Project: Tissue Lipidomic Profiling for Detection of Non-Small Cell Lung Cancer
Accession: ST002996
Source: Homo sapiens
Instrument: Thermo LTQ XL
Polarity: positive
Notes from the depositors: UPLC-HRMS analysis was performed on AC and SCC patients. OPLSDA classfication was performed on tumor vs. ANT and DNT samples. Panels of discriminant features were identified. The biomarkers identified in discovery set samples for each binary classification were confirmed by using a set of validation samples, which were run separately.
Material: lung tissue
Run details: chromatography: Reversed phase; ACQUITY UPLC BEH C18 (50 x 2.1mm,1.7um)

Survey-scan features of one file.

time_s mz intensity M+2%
548 822.6256 1.1e7 -
548 771.5977 6.3e6 -
549 660.5475 5.8e6 -
550 816.5638 1.1e7 -
550 795.5624 5.8e6 -
551 801.6090 7.5e6 -
555 706.5293 6.2e6 -
555 817.5669 4.6e6 -
556 794.5593 1.1e7 -
556 848.6411 8.8e6 -
557 800.6058 1.6e7 -
559 703.5661 2.0e7 -
561 676.5192 5.1e6 -
561 750.5823 4.7e6 -
563 838.6214 8.9e7 -
563 770.5596 3.8e7 -
563 121.1209 1.4e7 -
563 788.5338 4.9e6 -
564 705.5775 4.7e6 -
566 778.5649 3.4e7 18
566 840.6276 1.4e7 -
568 752.5497 2.2e8 14
569 702.5346 8.8e7 12
570 773.6146 1.8e7 -
571 610.5331 6.9e6 -
571 772.5710 6.7e6 -
572 732.5456 1.3e7 -
576 772.6110 3.6e7 -
576 758.5599 3.0e7 -
576 728.5496 2.4e7 18
576 782.5591 1.6e7 -
576 733.5480 8.8e6 -
577 755.5615 8.0e6 -
579 808.5743 7.5e6 -
581 636.5488 7.8e6 -
583 732.5780 4.9e6 -
584 785.6430 8.4e7 -
588 567.5473 5.4e6 -
591 548.5333 1.2e7 -
592 762.5908 6.0e8 15
